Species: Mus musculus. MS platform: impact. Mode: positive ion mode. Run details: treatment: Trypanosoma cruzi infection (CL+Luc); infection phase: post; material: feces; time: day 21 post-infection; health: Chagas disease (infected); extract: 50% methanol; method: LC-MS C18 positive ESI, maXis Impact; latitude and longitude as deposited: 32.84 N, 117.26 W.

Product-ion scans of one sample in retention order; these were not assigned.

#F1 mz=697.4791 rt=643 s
n	mass/charge	rel_int (%)
1	117.096	6
2	175.138	4
3	186.129	3
4	233.180	3
5	361.224	4
6	366.236	4
7	380.251	5
8	389.253	6
9	395.255	6
10	409.270	6
11	409.773	3
12	419.263	6
13	424.275	7
14	424.778	3
15	438.290	6
16	447.295	8
17	453.298	7
18	453.800	3
19	467.312	5
20	467.814	3
21	477.305	5
22	482.319	6
23	482.821	3
24	496.334	5
25	505.336	7
26	511.337	5
27	511.841	3
28	525.354	3
29	535.348	4
30	540.360	4
31	563.378	6
32	593.389	4
33	621.420	6
34	651.432	5
35	679.461	7
36	697.479	100

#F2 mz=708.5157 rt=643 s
n	mass/charge	rel_int (%)
1	117.096	58
2	133.091	23
3	157.127	32
4	175.138	55
5	233.179	31
6	331.214	26
7	359.226	24
8	380.250	30
9	388.249	34
10	389.256	57
11	405.248	36
12	409.271	42
13	417.269	44
14	417.768	25
15	438.291	52
16	438.795	25
17	446.287	47
18	447.295	68
19	463.289	40
20	467.311	31
21	475.309	45
22	496.332	29
23	504.331	39
24	505.337	53
25	521.331	26
26	533.353	39
27	562.373	31
28	563.377	55
29	579.371	23
30	621.421	50
31	637.416	38
32	679.464	53
33	695.456	45
34	706.141	80
35	706.475	100
36	706.812	74

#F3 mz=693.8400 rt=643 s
n	mass/charge	rel_int (%)
1	115.081	40
2	117.096	89
3	157.128	60
4	175.137	68
5	233.179	42
6	313.202	42
7	361.223	46
8	366.235	51
9	371.245	37
10	380.251	61
11	389.254	79
12	395.255	64
13	409.272	59
14	419.264	82
15	424.277	83
16	424.775	38
17	438.294	77
18	438.793	40
19	447.296	97
20	453.298	83
21	453.799	48
22	467.312	62
23	477.308	71
24	482.318	68
25	496.331	51
26	505.337	99
27	511.337	69
28	535.346	59
29	540.359	54
30	563.378	92
31	569.381	37
32	593.389	59
33	621.424	78
34	651.433	89
35	679.463	100
36	680.464	37

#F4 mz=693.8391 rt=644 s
n	mass/charge	rel_int (%)
1	99.086	38
2	115.080	40
3	117.096	89
4	157.127	39
5	175.137	56
6	233.178	36
7	361.223	41
8	366.234	39
9	371.243	32
10	380.249	36
11	389.253	76
12	395.253	57
13	409.271	56
14	419.264	74
15	424.274	71
16	424.777	35
17	438.291	58
18	447.295	100
19	453.297	77
20	467.312	63
21	477.308	56
22	482.317	75
23	496.334	47
24	505.338	81
25	511.338	70
26	511.840	33
27	525.351	37
28	535.345	60
29	540.357	46
30	563.377	66
31	569.381	35
32	593.389	53
33	621.419	79
34	651.430	60
35	679.460	87
36	680.466	32

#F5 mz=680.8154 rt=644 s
n	mass/charge	rel_int (%)
1	99.086	22
2	115.081	25
3	117.096	54
4	157.127	21
5	175.138	38
6	233.179	23
7	375.239	33
8	380.249	23
9	389.253	37
10	402.262	33
11	409.270	32
12	431.282	46
13	433.279	47
14	438.294	34
15	447.294	49
16	460.303	31
17	467.314	25
18	489.326	27
19	491.323	36
20	505.338	47
21	549.364	39
22	563.378	51
23	607.407	38
24	621.419	42
25	665.447	42
26	666.448	23
27	677.463	100
28	677.711	66
29	677.796	88
30	677.962	58
31	678.129	51
32	678.213	24
33	678.453	75
34	678.700	85
35	678.953	48
36	679.202	26

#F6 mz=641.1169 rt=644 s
n	mass/charge	rel_int (%)
1	87.050	19
2	99.085	15
3	108.091	17
4	115.081	17
5	117.096	68
6	157.109	21
7	157.127	23
8	175.137	50
9	186.130	17
10	233.180	29
11	313.201	25
12	331.212	25
13	351.228	22
14	371.244	26
15	380.250	38
16	380.751	15
17	389.253	64
18	390.257	14
19	409.271	47
20	409.771	19
21	429.285	20
22	438.291	48
23	447.295	100
24	448.299	28
25	467.312	39
26	467.815	20
27	496.335	28
28	505.337	90
29	506.340	22
30	525.353	26
31	545.369	13
32	554.372	15
33	563.377	86
34	564.383	17
35	621.421	75
36	622.422	17

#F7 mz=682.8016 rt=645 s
n	mass/charge	rel_int (%)
1	99.087	5
2	117.096	9
3	157.126	4
4	175.137	6
5	186.130	4
6	233.180	4
7	313.201	4
8	373.239	5
9	375.240	5
10	380.249	5
11	389.255	8
12	402.263	7
13	409.271	5
14	431.284	9
15	433.280	10
16	438.292	7
17	447.297	9
18	460.303	8
19	460.805	5
20	467.312	7
21	489.323	6
22	489.827	4
23	491.321	6
24	496.333	6
25	505.337	8
26	518.347	6
27	525.353	4
28	549.362	5
29	563.378	6
30	607.402	6
31	621.420	8
32	663.122	4
33	665.448	7
34	679.461	9
35	680.469	4
36	682.803	100

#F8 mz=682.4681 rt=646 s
n	mass/charge	rel_int (%)
1	117.096	5
2	157.127	3
3	175.137	3
4	233.179	3
5	373.242	3
6	375.238	4
7	380.250	3
8	389.254	5
9	402.261	5
10	409.271	5
11	431.283	6
12	431.786	3
13	433.280	6
14	438.291	5
15	447.297	7
16	460.304	5
17	467.311	4
18	489.327	5
19	489.827	2
20	491.321	5
21	496.332	3
22	505.338	6
23	518.345	3
24	525.351	3
25	547.364	3
26	549.363	3
27	563.379	6
28	607.404	4
29	621.419	6
30	665.449	5
31	678.954	2
32	679.461	7
33	680.465	2
34	682.467	100

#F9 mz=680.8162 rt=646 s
n	mass/charge	rel_int (%)
1	117.096	100
2	157.127	40
3	175.137	76
4	233.180	46
5	313.203	41
6	373.242	42
7	375.237	55
8	380.247	49
9	389.252	78
10	402.263	59
11	409.272	64
12	431.283	81
13	433.280	92
14	438.292	59
15	447.296	91
16	460.304	69
17	467.310	63
18	489.324	63
19	491.322	64
20	496.332	43
21	505.335	74
22	518.345	38
23	549.362	56
24	563.376	76
25	607.405	69
26	621.421	77
27	665.445	75
28	677.455	78
29	677.713	62
30	677.796	66
31	677.959	56
32	678.456	80
33	678.702	63
34	678.952	40

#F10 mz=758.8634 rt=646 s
n	mass/charge	rel_int (%)
1	99.086	28
2	117.096	100
3	133.092	32
4	157.128	52
5	175.138	83
6	186.130	29
7	233.179	56
8	380.245	26
9	389.253	39
10	403.252	41
11	432.275	30
12	438.293	35
13	447.296	53
14	461.295	37
15	467.312	27
16	490.316	44
17	491.324	29
18	493.300	26
19	505.338	46
20	519.335	43
21	548.356	36
22	548.857	28
23	563.379	54
24	577.377	32
25	607.403	27
26	609.384	32
27	621.418	37
28	667.425	25
29	679.459	49
30	725.466	35
31	737.503	49
32	755.173	81
33	755.507	91
34	755.845	68
35	756.179	45
36	756.500	33

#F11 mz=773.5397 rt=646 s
n	mass/charge	rel_int (%)
1	99.087	48
2	117.096	100
3	133.091	29
4	157.127	47
5	175.138	96
6	186.129	29
7	233.177	50
8	363.202	36
9	367.222	32
10	380.248	32
11	389.255	48
12	409.268	46
13	421.243	37
14	425.268	33
15	438.291	35
16	447.298	57
17	454.287	30
18	467.310	35
19	483.307	32
20	496.329	29
21	505.337	69
22	512.328	33
23	541.349	38
24	563.379	53
25	570.369	30
26	595.366	32
27	599.389	29
28	621.420	50
29	653.408	37
30	679.464	62
31	711.449	32
32	737.505	67
33	769.496	50
34	769.851	55
35	770.186	53
36	770.518	53

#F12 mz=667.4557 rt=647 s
n	mass/charge	rel_int (%)
1	117.097	8
2	157.127	3
3	175.137	7
4	186.129	3
5	313.203	5
6	331.213	3
7	351.227	4
8	371.245	3
9	380.250	7
10	389.254	10
11	409.270	9
12	409.771	4
13	438.291	9
14	438.794	4
15	447.295	11
16	448.296	3
17	467.312	8
18	467.813	4
19	496.331	6
20	496.837	4
21	503.322	3
22	505.334	10
23	506.338	4
24	525.355	6
25	554.373	4
26	563.379	9
27	564.384	3
28	621.419	12
29	622.424	4
30	648.110	10
31	648.445	10
32	648.778	5
33	667.456	100

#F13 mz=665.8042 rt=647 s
n	mass/charge	rel_int (%)
1	117.096	21
2	157.127	10
3	175.137	19
4	186.129	13
5	233.179	11
6	331.214	10
7	351.227	11
8	371.242	9
9	380.251	18
10	389.254	26
11	409.269	26
12	409.769	10
13	438.291	27
14	438.792	11
15	447.295	40
16	448.297	11
17	467.310	23
18	467.812	11
19	496.333	22
20	496.835	13
21	505.336	34
22	506.338	9
23	525.352	14
24	554.375	9
25	563.380	27
26	621.419	31
27	622.424	11
28	648.108	16
29	648.443	11
30	662.786	87
31	663.119	100
32	663.454	72
33	663.790	26
34	664.126	11

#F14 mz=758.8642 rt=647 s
n	mass/charge	rel_int (%)
1	99.086	43
2	115.081	44
3	117.096	100
4	133.091	47
5	151.091	31
6	157.128	47
7	175.138	84
8	233.178	48
9	377.217	32
10	380.249	31
11	389.253	36
12	403.250	34
13	432.275	44
14	435.257	29
15	438.290	44
16	447.295	60
17	461.293	43
18	467.311	34
19	490.313	42
20	496.330	29
21	505.335	62
22	519.336	48
23	525.352	29
24	548.354	40
25	563.380	48
26	577.377	34
27	621.418	54
28	667.426	36
29	679.459	48
30	723.489	28
31	725.472	34
32	737.502	49
33	755.177	65
34	755.508	75
35	755.842	52
36	756.179	32

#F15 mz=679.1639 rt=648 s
n	mass/charge	rel_int (%)
1	117.096	98
2	157.126	46
3	175.138	61
4	233.179	42
5	313.202	38
6	373.241	42
7	375.238	80
8	380.248	52
9	389.253	90
10	402.261	71
11	409.270	77
12	431.282	78
13	433.279	96
14	438.291	81
15	447.294	94
16	460.304	79
17	460.805	35
18	467.311	68
19	489.322	87
20	491.322	78
21	496.332	49
22	505.337	100
23	518.345	54
24	525.354	37
25	547.364	45
26	549.364	66
27	563.378	80
28	607.404	77
29	621.419	82
30	665.447	92
31	677.456	63

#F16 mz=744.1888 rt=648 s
n	mass/charge	rel_int (%)
1	87.050	32
2	99.086	49
3	115.081	36
4	117.097	100
5	157.127	48
6	175.138	79
7	186.129	33
8	233.179	48
9	380.251	35
10	381.241	33
11	389.254	36
12	391.235	35
13	410.260	56
14	424.274	34
15	438.290	45
16	439.283	45
17	447.295	66
18	467.311	39
19	468.301	45
20	496.330	32
21	497.323	54
22	505.338	60
23	507.319	38
24	526.344	39
25	563.378	50
26	621.419	65
27	623.400	35
28	679.462	52
29	681.439	34
30	697.141	36
31	737.505	50
32	739.482	49
33	740.496	59
34	740.835	83
35	741.167	86
36	741.502	52

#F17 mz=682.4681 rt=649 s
n	mass/charge	rel_int (%)
1	117.096	4
2	157.126	2
3	175.137	3
4	313.202	2
5	373.240	3
6	375.239	3
7	380.250	3
8	389.255	4
9	402.262	4
10	409.270	4
11	431.282	5
12	431.785	2
13	433.280	5
14	438.291	5
15	447.295	6
16	460.304	5
17	460.805	2
18	467.311	3
19	489.323	4
20	489.826	2
21	491.321	4
22	496.330	3
23	505.336	5
24	518.346	3
25	547.365	2
26	549.363	3
27	563.378	4
28	607.405	3
29	621.420	5
30	665.447	4
31	666.448	2
32	679.462	5
33	680.466	2
34	682.468	100

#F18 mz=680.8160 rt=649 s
n	mass/charge	rel_int (%)
1	99.086	36
2	117.096	92
3	157.127	45
4	175.137	75
5	373.242	37
6	375.238	65
7	380.250	49
8	389.254	73
9	402.263	68
10	402.762	35
11	409.271	59
12	431.282	64
13	433.279	93
14	438.292	60
15	447.295	100
16	460.306	64
17	460.805	37
18	467.312	53
19	489.322	68
20	489.827	37
21	491.322	72
22	496.335	44
23	505.337	93
24	518.346	35
25	525.353	36
26	547.366	45
27	549.363	62
28	563.378	77
29	607.406	76
30	621.421	94
31	665.446	77
32	666.451	36
33	677.710	35

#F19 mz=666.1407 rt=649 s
n	mass/charge	rel_int (%)
1	117.096	53
2	157.127	37
3	175.138	58
4	186.129	29
5	233.179	29
6	313.203	29
7	331.212	26
8	371.243	25
9	380.250	48
10	380.751	25
11	389.255	76
12	409.271	59
13	409.773	26
14	438.291	59
15	438.794	30
16	447.295	100
17	448.298	25
18	467.312	63
19	467.815	34
20	496.331	54
21	496.834	27
22	505.336	95
23	506.338	23
24	525.355	34
25	525.857	25
26	554.375	27
27	563.378	79
28	564.380	29
29	621.420	92
30	622.424	34
31	662.785	40
32	663.119	73
33	663.454	43

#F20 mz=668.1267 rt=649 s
n	mass/charge	rel_int (%)
1	117.097	8
2	175.137	6
3	186.128	4
4	233.179	4
5	313.201	4
6	331.212	4
7	351.230	5
8	371.244	5
9	380.250	9
10	380.752	4
11	389.254	12
12	409.270	12
13	409.771	4
14	438.291	14
15	438.792	6
16	447.295	16
17	448.297	4
18	467.312	11
19	467.813	6
20	496.333	11
21	496.835	5
22	505.336	11
23	506.341	4
24	525.353	7
25	525.857	4
26	554.375	5
27	563.378	11
28	564.383	3
29	583.397	3
30	621.419	12
31	622.423	5
32	648.112	4
33	648.444	4
34	666.454	5
35	668.127	100

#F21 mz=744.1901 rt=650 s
n	mass/charge	rel_int (%)
1	99.086	50
2	115.080	45
3	117.096	100
4	157.127	57
5	175.138	77
6	233.180	48
7	333.191	31
8	381.241	36
9	389.254	48
10	391.231	40
11	409.269	34
12	410.261	51
13	438.290	43
14	439.282	58
15	447.296	71
16	449.275	44
17	467.312	47
18	468.302	56
19	497.324	42
20	505.334	74
21	507.317	31
22	526.346	59
23	555.369	36
24	563.380	56
25	565.356	38
26	584.384	37
27	621.418	62
28	623.401	40
29	679.462	72
30	681.443	45
31	723.486	34
32	737.507	60
33	739.484	56
34	740.497	72
35	740.835	64
36	741.168	60

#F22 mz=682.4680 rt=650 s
n	mass/charge	rel_int (%)
1	117.096	4
2	157.127	2
3	175.137	3
4	373.241	3
5	375.239	3
6	380.248	3
7	389.254	5
8	402.262	4
9	409.270	4
10	431.283	5
11	431.786	2
12	433.280	5
13	438.292	4
14	447.295	5
15	460.304	4
16	460.806	2
17	467.311	4
18	489.323	4
19	489.828	2
20	491.321	4
21	496.334	3
22	505.337	5
23	518.346	3
24	525.352	2
25	547.366	2
26	549.364	3
27	563.378	5
28	607.403	4
29	621.419	5
30	622.422	2
31	665.444	4
32	679.462	5
33	680.466	2
34	682.468	100

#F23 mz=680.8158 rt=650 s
n	mass/charge	rel_int (%)
1	99.086	39
2	117.096	100
3	157.127	47
4	175.138	76
5	233.179	42
6	313.202	41
7	373.242	36
8	375.240	50
9	380.249	55
10	389.253	77
11	402.263	51
12	409.270	63
13	431.283	79
14	431.784	41
15	433.280	91
16	438.290	69
17	447.296	98
18	460.305	76
19	467.312	64
20	489.323	58
21	491.320	81
22	496.332	44
23	505.335	92
24	518.346	45
25	547.367	38
26	549.363	74
27	563.378	81
28	607.404	79
29	621.421	94
30	665.448	77
31	666.451	34

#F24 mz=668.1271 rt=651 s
n	mass/charge	rel_int (%)
1	117.096	8
2	157.109	4
3	175.137	6
4	186.129	4
5	233.180	4
6	313.202	5
7	331.213	3
8	351.228	4
9	371.244	4
10	380.251	9
11	380.752	4
12	389.253	12
13	409.270	11
14	409.770	5
15	438.291	12
16	438.793	6
17	447.295	15
18	448.299	4
19	467.312	12
20	467.813	6
21	496.334	9
22	496.834	5
23	505.337	12
24	506.339	4
25	525.354	7
26	525.856	4
27	554.375	5
28	563.378	10
29	564.382	4
30	621.420	13
31	622.424	5
32	666.451	3
33	668.127	100

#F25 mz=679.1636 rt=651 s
n	mass/charge	rel_int (%)
1	117.096	90
2	157.127	42
3	175.138	65
4	233.179	41
5	313.202	37
6	371.243	36
7	373.242	44
8	375.238	65
9	380.251	55
10	389.254	78
11	402.262	79
12	409.268	73
13	431.284	91
14	433.281	88
15	438.291	78
16	447.295	100
17	460.303	80
18	460.806	37
19	467.310	63
20	489.323	75
21	489.826	39
22	491.321	80
23	496.332	52
24	505.337	79
25	518.345	45
26	525.353	37
27	547.367	44
28	549.365	67
29	563.379	80
30	607.403	65
31	621.421	72
32	665.447	73
33	677.456	38

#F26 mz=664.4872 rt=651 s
n	mass/charge	rel_int (%)
1	117.096	56
2	157.109	17
3	175.137	44
4	186.129	29
5	233.179	25
6	313.203	34
7	331.213	26
8	342.224	19
9	351.230	31
10	371.245	30
11	380.249	51
12	380.750	19
13	389.254	81
14	409.271	73
15	409.773	29
16	429.287	18
17	438.291	77
18	438.793	31
19	447.295	100
20	448.298	21
21	467.312	73
22	467.815	34
23	496.332	51
24	496.836	28
25	505.337	85
26	506.341	26
27	525.354	49
28	525.856	19
29	554.375	26
30	563.379	76
31	564.382	22
32	621.420	87
33	622.424	30
34	662.787	22

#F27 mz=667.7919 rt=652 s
n	mass/charge	rel_int (%)
1	117.096	5
2	157.109	2
3	175.138	4
4	186.129	3
5	233.178	2
6	313.201	3
7	331.212	3
8	351.228	3
9	371.243	3
10	380.248	5
11	380.751	2
12	389.253	8
13	409.269	7
14	409.772	3
15	429.285	2
16	438.290	8
17	438.792	4
18	447.295	9
19	448.297	2
20	467.311	7
21	467.813	4
22	496.332	6
23	496.834	3
24	505.336	8
25	506.341	2
26	525.352	4
27	525.855	2
28	554.373	3
29	554.876	2
30	563.378	7
31	564.381	2
32	583.395	2
33	621.419	8
34	622.421	3
35	667.791	100

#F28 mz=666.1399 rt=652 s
n	mass/charge	rel_int (%)
1	99.086	16
2	115.080	16
3	117.096	56
4	157.109	20
5	157.126	20
6	175.138	40
7	186.129	29
8	233.178	26
9	313.202	29
10	331.213	27
11	351.228	23
12	371.244	23
13	380.249	46
14	380.751	17
15	389.254	74
16	409.270	62
17	409.772	27
18	429.284	16
19	438.290	64
20	438.792	32
21	447.294	100
22	448.298	24
23	467.311	58
24	467.813	26
25	496.333	47
26	496.834	30
27	505.337	81
28	506.339	24
29	525.353	33
30	554.373	26
31	563.378	80
32	564.380	22
33	621.420	83
34	622.423	32

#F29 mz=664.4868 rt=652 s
n	mass/charge	rel_int (%)
1	117.096	50
2	157.109	16
3	157.127	17
4	175.138	36
5	186.129	23
6	233.179	25
7	313.202	30
8	331.212	24
9	351.228	28
10	371.244	24
11	380.249	44
12	380.752	16
13	389.253	74
14	390.256	15
15	409.269	73
16	409.771	28
17	429.286	19
18	438.291	71
19	438.792	34
20	447.295	100
21	448.299	21
22	467.311	65
23	467.813	32
24	496.333	56
25	496.834	26
26	505.336	85
27	506.339	21
28	525.353	39
29	525.855	17
30	554.375	22
31	563.378	76
32	564.380	25
33	583.394	19
34	621.419	79
35	622.422	25

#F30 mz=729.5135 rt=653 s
n	mass/charge	rel_int (%)
1	99.087	49
2	115.080	47
3	117.096	100
4	157.126	56
5	175.137	82
6	233.178	47
7	347.207	42
8	380.249	34
9	388.246	36
10	389.253	59
11	405.247	45
12	409.272	44
13	417.269	49
14	438.290	49
15	446.287	61
16	447.293	95
17	463.291	54
18	467.312	57
19	475.306	59
20	496.332	37
21	504.329	59
22	504.832	40
23	505.336	97
24	521.329	46
25	533.349	46
26	562.370	34
27	563.377	61
28	579.372	42
29	621.420	75
30	637.414	44
31	679.461	63
32	682.463	34
33	695.456	66
34	725.822	39
35	726.160	53
36	726.489	62
